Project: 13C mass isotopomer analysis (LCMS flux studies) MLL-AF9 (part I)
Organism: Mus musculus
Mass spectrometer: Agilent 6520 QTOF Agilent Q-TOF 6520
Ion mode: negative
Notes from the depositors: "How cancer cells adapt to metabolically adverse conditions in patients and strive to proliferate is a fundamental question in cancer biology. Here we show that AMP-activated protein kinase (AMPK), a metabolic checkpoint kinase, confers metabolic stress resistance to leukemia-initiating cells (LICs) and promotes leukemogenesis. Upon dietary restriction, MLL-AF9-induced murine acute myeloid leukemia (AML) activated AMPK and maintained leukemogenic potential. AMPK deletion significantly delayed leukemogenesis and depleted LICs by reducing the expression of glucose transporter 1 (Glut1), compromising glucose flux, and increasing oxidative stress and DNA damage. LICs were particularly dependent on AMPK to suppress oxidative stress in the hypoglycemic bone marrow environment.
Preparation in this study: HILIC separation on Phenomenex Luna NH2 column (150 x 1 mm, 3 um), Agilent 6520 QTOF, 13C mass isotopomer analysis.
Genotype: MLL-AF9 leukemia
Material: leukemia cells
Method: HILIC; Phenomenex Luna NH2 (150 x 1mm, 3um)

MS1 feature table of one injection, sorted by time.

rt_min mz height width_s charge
17.26 616.980 2.2e3 11 1
17.26 248.039 1.7e3 36 -
17.26 390.127 1.5e3 35 -
17.26 286.911 1.2e3 29 -
17.26 401.195 1.2e3 30 -
17.29 780.024 2.2e3 10 1
17.29 314.904 2.2e3 60 -
17.29 764.051 1.7e3 8 -
17.29 317.093 1.4e3 26 -
17.29 358.152 1.3e3 10 -
17.29 313.909 1.3e3 9 -
17.31 255.232 3.3e3 10 -
17.32 503.272 2.5e3 100 -
17.32 451.304 2.3e3 13 1
17.32 329.092 2.0e3 78 -
17.32 517.269 1.7e3 64 1
17.32 488.268 1.6e3 38 -
17.32 288.066 1.5e3 63 -
17.32 214.913 1.3e3 58 -
17.32 276.049 1.3e3 23 -
17.34 248.042 1.7e3 6 -
17.34 311.914 1.3e3 9 -
17.36 336.897 2.4e3 51 -
17.36 210.931 1.9e3 69 -
17.36 460.227 1.2e3 20 -
17.37 347.091 1.9e3 6 -
17.39 443.130 3.2e3 57 -
17.41 415.176 1.5e3 54 -
17.42 198.953 1.3e3 63 -
17.44 196.975 5.6e3 9 -
17.44 152.984 2.8e3 7 -
17.44 672.221 1.7e3 95 -
17.44 313.907 1.2e3 20 -
17.46 129.018 4.3e3 9 -
17.46 479.299 2.8e3 12 1
17.46 173.003 2.8e3 9 -
17.47 184.984 4.2e3 8 -
17.47 271.159 2.0e3 15 -
17.47 423.093 1.5e3 122 -
17.47 85.029 1.4e3 10 -
17.49 437.288 1.7e3 23 1
17.49 519.263 1.4e3 14 -
17.51 613.302 1.5e3 11 1
17.52 312.907 4.2e3 52 -
17.52 344.031 1.6e3 21 -
17.52 272.087 1.5e3 9 -
17.52 444.133 1.4e3 34 -
17.52 458.220 1.4e3 161 -
17.54 347.085 2.0e3 13 -
17.54 431.176 1.2e3 32 -
17.54 502.249 1.2e3 7 -
17.56 515.282 3.0e3 35 1
17.56 311.911 1.2e3 56 -
17.57 401.019 2.4e3 9 -
17.57 531.283 1.5e3 60 -
17.59 472.248 2.4e3 204 -
17.59 358.155 1.5e3 25 -
17.59 261.054 1.5e3 43 -
17.61 386.015 1.9e3 9 -
17.61 459.965 1.6e3 7 -
17.61 234.920 1.5e3 10 -
17.62 439.964 2.2e3 8 -
17.62 444.236 1.8e3 96 -
17.62 513.898 1.5e3 9 -
17.64 475.941 3.5e3 8 -
17.64 477.938 1.4e3 9 -
17.67 255.231 2.8e3 26 -
17.69 246.967 2.6e3 9 -
17.69 271.157 1.9e3 23 -
17.69 78.959 1.6e3 9 -
17.71 150.979 1.3e3 9 -
17.72 346.070 1.5e3 9 -
17.74 440.129 2.9e3 11 -
17.74 719.312 2.0e3 12 -
17.76 719.056 3.3e3 8 2
17.76 331.104 2.7e3 54 -
17.76 317.096 1.6e3 31 -
17.77 390.127 1.4e3 39 -
17.77 499.277 1.3e3 105 -
17.79 718.805 1.6e3 10 2
17.81 486.247 1.8e3 93 -
17.81 958.741 1.8e3 9 3
17.81 234.921 1.3e3 59 -
17.82 514.882 4.6e3 9 -
17.82 119.035 3.1e3 89 -
17.82 480.970 2.6e3 11 1
17.82 498.908 2.3e3 10 -
17.84 476.925 2.8e3 10 -
17.84 323.029 2.7e3 10 -
17.84 516.880 1.9e3 12 -
17.84 327.038 1.4e3 6 -
17.84 261.057 1.2e3 8 -
17.86 478.921 1.6e3 10 -
17.87 424.975 3.0e3 11 -
17.89 538.915 2.1e3 13 -
17.89 830.023 2.0e3 8 -
17.89 347.078 1.8e3 8 -
17.89 384.984 1.6e3 12 -
17.89 328.048 1.2e3 20 -
17.91 255.232 2.5e3 45 -
17.91 561.952 2.4e3 10 -
17.91 217.005 1.9e3 17 -
17.91 599.904 1.5e3 12 -
17.91 950.944 1.4e3 9 -
17.92 891.007 4.9e3 7 1
17.92 158.924 3.8e3 12 -
17.92 613.840 3.0e3 11 1
17.92 383.999 2.5e3 11 -
17.92 966.921 2.2e3 8 1
17.92 541.948 2.2e3 11 -
17.92 928.963 2.1e3 7 -
17.92 597.866 1.6e3 13 -
17.92 134.046 1.4e3 9 -
17.92 581.900 1.2e3 8 -
17.94 408.010 3.9e3 11 -
17.94 595.867 2.4e3 11 -
17.94 830.357 2.4e3 10 3
17.94 344.029 1.6e3 10 -
17.97 611.842 3.0e3 12 -
17.97 235.180 1.6e3 100 -
17.99 401.195 1.3e3 26 -
18.01 388.130 2.7e3 251 -
18.01 529.287 2.5e3 104 -
18.04 470.255 4.4e3 258 -
18.04 502.260 1.2e3 7 -
18.06 515.281 2.7e3 38 -
18.06 533.171 2.1e3 9 -
18.06 664.324 1.2e3 37 -
18.07 271.159 2.0e3 7 -
18.11 465.282 1.8e3 9 -
18.11 488.267 1.5e3 55 -
18.12 276.048 1.2e3 39 -
18.14 271.155 2.0e3 25 -
18.14 327.033 1.3e3 10 -
18.14 261.055 1.3e3 17 -
18.14 379.908 1.2e3 36 -
18.16 690.167 1.5e3 37 1
18.17 174.951 3.1e3 30 -
18.17 372.134 1.3e3 89 -
18.21 333.102 1.2e3 12 -
18.22 259.920 5.0e3 21 -
18.22 325.031 3.3e3 36 -
18.27 171.137 1.3e3 85 -
18.29 380.905 2.1e3 34 -
18.29 519.109 1.4e3 28 -
18.31 283.264 1.8e3 58 -
18.31 217.006 1.6e3 9 -
18.31 997.016 1.2e3 61 -
18.32 271.156 2.0e3 163 -
18.32 294.993 1.2e3 26 -
18.36 217.002 2.3e3 13 -
18.36 288.067 1.3e3 32 -
18.39 389.120 1.7e3 15 -
18.39 198.952 1.4e3 18 -
18.41 92.928 1.4e3 26 -
18.41 399.047 1.2e3 25 -
18.42 344.032 1.8e3 115 -
18.42 313.907 1.3e3 34 -
18.44 156.989 1.3e3 78 -
18.49 325.031 3.3e3 54 -
18.49 160.843 1.9e3 8 -
18.49 664.321 1.3e3 31 -
18.51 329.095 1.8e3 16 -
18.51 380.013 1.6e3 11 -
18.52 368.998 3.1e3 8 -
18.52 808.119 2.0e3 11 1
18.52 486.247 1.8e3 93 -
18.52 141.018 1.5e3 6 -
18.54 515.284 2.6e3 161 -
18.54 489.273 2.2e3 255 -
18.56 573.951 4.5e3 11 -
18.56 575.952 2.2e3 10 1
18.56 647.883 1.6e3 11 -
18.56 531.283 1.3e3 40 1
18.57 522.031 5.2e3 10 1
18.57 208.534 4.5e3 10 2
18.57 484.046 4.5e3 10 1
18.57 346.059 3.2e3 21 -
18.57 172.524 2.7e3 9 -
18.57 269.516 2.4e3 11 -
18.57 577.996 2.1e3 11 -
18.57 557.980 1.6e3 7 -
18.57 214.914 1.3e3 81 -
18.57 647.890 1.3e3 7 -
18.57 446.232 1.2e3 105 -
18.59 260.512 3.8e3 11 -
18.59 134.047 3.4e3 10 -
18.59 501.264 2.3e3 266 -
18.59 382.099 2.2e3 10 -
18.59 577.992 1.9e3 9 -
18.59 358.155 1.8e3 149 -
18.59 206.067 1.8e3 11 -
18.59 115.075 1.5e3 62 -
18.59 266.089 1.3e3 11 -
18.59 519.267 1.3e3 99 -
18.61 502.254 1.3e3 82 -
18.61 401.196 1.2e3 153 -
18.62 519.931 2.8e3 10 -
18.62 527.277 1.5e3 137 -
18.62 286.909 1.3e3 19 -
18.64 376.943 5.5e3 10 -
18.67 479.971 2.6e3 12 -
18.67 261.055 1.4e3 26 -
18.67 517.939 1.4e3 10 -
18.69 515.947 1.8e3 11 -
18.69 289.096 1.3e3 14 -
18.69 553.903 1.2e3 9 -
18.71 255.232 2.6e3 277 -
18.72 639.858 2.1e3 15 -
18.72 304.063 1.6e3 106 -
18.74 655.831 4.1e3 15 1
18.74 652.046 2.3e3 10 -
18.74 192.955 2.2e3 8 -
18.74 659.307 2.0e3 10 1
18.74 174.987 1.6e3 9 -
18.74 731.761 1.5e3 16 -
18.74 531.289 1.4e3 7 -
18.76 565.929 4.9e3 12 1
18.76 601.896 3.6e3 13 1
18.76 579.912 3.3e3 11 -
18.76 144.869 3.3e3 17 -
18.76 408.010 3.2e3 11 -
18.76 563.932 2.7e3 13 1
18.76 603.909 2.2e3 11 -
18.77 402.994 3.7e3 15 -
18.77 146.865 3.5e3 15 -
18.77 192.957 1.9e3 17 -
18.77 463.974 1.9e3 13 -
18.77 594.849 1.9e3 13 -
18.77 486.251 1.7e3 18 -
18.79 158.924 3.8e3 13 -
18.79 729.763 1.5e3 14 -
18.79 148.863 1.2e3 16 -
18.82 596.846 1.2e3 12 -
18.84 558.872 2.3e3 13 -
18.86 531.282 1.2e3 12 -
18.87 487.280 4.0e3 280 -
18.87 488.275 1.4e3 12 -
18.89 382.548 2.1e3 18 -
18.89 804.064 1.9e3 10 1
18.89 390.129 1.4e3 84 -
18.91 471.256 1.5e3 181 -
18.91 415.175 1.4e3 87 -
18.91 327.029 1.2e3 10 -
18.92 331.104 3.0e3 101 -
18.92 388.133 2.4e3 17 -
18.94 529.287 2.2e3 160 -
18.96 766.105 4.1e3 22 1
18.96 108.901 2.4e3 120 -
18.96 372.133 1.5e3 38 -
18.96 488.271 1.5e3 49 -
18.97 235.180 1.5e3 30 -
18.99 274.051 2.7e3 187 -
18.99 503.273 2.7e3 193 -
18.99 804.056 1.9e3 14 -
18.99 288.068 1.3e3 18 -
19.01 513.295 2.5e3 249 -
19.01 499.278 1.4e3 131 -
19.02 782.038 5.1e3 11 1
19.02 371.535 4.5e3 9 2
19.02 501.260 2.0e3 8 -
19.02 248.043 1.3e3 55 -
19.04 819.995 2.2e3 10 1
19.04 334.692 1.3e3 55 -
19.06 191.018 1.7e3 42 -
19.07 112.896 2.7e3 136 -
19.09 304.065 1.2e3 10 -
19.11 283.262 1.8e3 84 -
19.12 690.165 1.3e3 60 -
19.12 460.231 1.3e3 16 -
19.16 330.079 1.5e3 159 -
19.16 327.026 1.3e3 15 -
19.17 332.695 1.7e3 108 -
19.19 389.121 1.7e3 65 -
19.19 195.808 1.2e3 13 -
19.22 208.932 3.9e3 19 -
19.22 174.952 2.4e3 66 -
19.22 347.092 1.5e3 7 1
19.22 374.142 1.3e3 36 -
19.24 195.032 1.2e3 60 -
19.26 258.763 1.3e3 70 -
19.29 214.912 1.3e3 28 -
19.31 128.035 1.2e3 71 -
19.34 110.898 3.7e3 149 -
19.34 347.090 1.6e3 25 -
19.37 288.066 1.5e3 121 -
19.37 191.021 1.4e3 19 -
19.41 866.124 2.0e3 9 1
19.41 248.045 1.3e3 17 -
19.41 261.056 1.2e3 30 -
19.42 382.548 2.9e3 11 2
19.46 191.018 1.3e3 16 -
19.49 162.838 2.4e3 124 -
19.49 517.269 1.7e3 129 -
19.49 197.804 1.7e3 10 -
19.49 195.810 1.5e3 153 -
19.49 276.048 1.3e3 74 -
19.49 531.281 1.3e3 80 -
19.52 444.238 1.8e3 161 -
19.52 258.764 1.6e3 36 -
19.54 423.093 1.4e3 33 -
19.56 317.097 1.4e3 31 -
19.56 327.026 1.2e3 14 -
19.57 521.981 4.6e3 13 1
19.57 559.937 1.8e3 13 -
19.57 379.904 1.2e3 15 -
19.59 196.901 1.4e3 6 -
19.59 535.084 1.3e3 12 2
19.62 311.910 1.6e3 62 -
19.66 174.954 2.2e3 15 -
19.66 235.180 1.3e3 47 -
19.67 690.167 1.3e3 43 -
19.69 198.953 1.7e3 44 -
19.69 59.014 1.6e3 59 -
19.71 217.002 2.1e3 32 -
19.72 271.158 1.6e3 12 -
19.74 431.175 1.3e3 12 -
19.81 195.031 1.4e3 7 -
19.81 389.122 1.4e3 17 -
19.82 208.933 4.5e3 184 -
19.86 304.064 1.2e3 5 -
19.87 1006.116 1.5e3 22 -
19.87 1005.957 1.3e3 13 3
19.89 1012.434 1.4e3 12 -
19.91 119.034 3.3e3 215 -
19.92 347.089 1.5e3 34 -
19.94 329.092 1.9e3 172 -
19.96 488.271 1.5e3 18 -
19.96 115.075 1.4e3 48 -
19.97 1012.600 1.2e3 16 -
20.01 1005.943 1.5e3 9 -
20.01 415.175 1.2e3 61 -
20.04 401.200 1.3e3 6 -
20.07 488.273 1.3e3 6 -
20.09 304.062 1.4e3 15 -
20.11 214.913 1.7e3 50 -
20.11 317.096 1.4e3 61 -
20.16 335.902 1.4e3 49 -
20.17 488.269 1.2e3 14 -
20.17 276.049 1.2e3 13 -
20.19 233.923 1.4e3 60 -
20.24 261.056 1.3e3 42 -
20.26 174.951 2.3e3 19 -
20.31 331.103 2.7e3 48 -
20.31 486.248 1.5e3 116 -
20.37 274.051 2.2e3 84 -
20.37 196.902 1.5e3 58 -
20.39 283.263 1.5e3 78 -
20.39 234.921 1.4e3 65 -
20.44 174.953 2.6e3 8 -
20.44 439.874 1.2e3 10 -
20.46 146.865 1.5e3 50 -
20.46 275.934 1.4e3 74 -
20.49 333.915 1.2e3 45 -
20.51 277.930 1.3e3 40 -
20.52 460.228 1.2e3 106 -
20.56 331.100 1.9e3 19 -
20.56 472.245 1.9e3 10 -
20.56 358.155 1.3e3 51 -
20.56 422.108 1.2e3 70 -
20.62 472.247 1.8e3 67 -
20.64 488.271 1.3e3 14 -
20.67 197.807 2.1e3 218 -
20.67 325.028 1.7e3 7 -
20.69 261.057 1.2e3 12 -
20.71 196.904 1.5e3 7 -
20.77 335.903 1.3e3 7 -
20.77 261.053 1.3e3 10 -
20.81 318.885 1.3e3 37 -
20.82 335.897 1.3e3 5 -
20.84 515.282 1.9e3 68 -
20.86 155.946 1.3e3 81 -
20.87 347.088 1.4e3 101 -
20.89 345.089 2.9e3 75 -
21.01 307.078 2.0e3 147 -
21.01 331.100 1.9e3 58 -
21.04 389.118 1.3e3 25 -
21.07 335.903 1.5e3 30 -
21.09 162.838 2.0e3 20 -
21.09 271.158 1.4e3 22 -
21.11 217.003 2.1e3 59 -
21.11 317.095 1.3e3 46 -
21.12 423.094 1.3e3 153 -
21.12 261.056 1.3e3 58 -
21.17 318.888 1.3e3 22 -
21.21 271.155 1.3e3 18 -
21.22 489.278 1.3e3 9 -
21.26 472.251 1.4e3 10 -
21.27 234.923 1.6e3 62 -
21.29 277.929 1.2e3 11 -
21.37 233.924 1.9e3 35 -
21.39 162.838 2.2e3 170 -
21.41 174.953 2.4e3 56 -
21.41 439.874 1.5e3 47 -
21.41 318.885 1.3e3 15 -
21.42 617.238 1.8e3 195 -
21.46 210.931 3.0e3 70 -
21.51 277.932 1.3e3 18 -
21.52 115.075 1.3e3 83 -
21.54 175.044 3.9e3 8 -
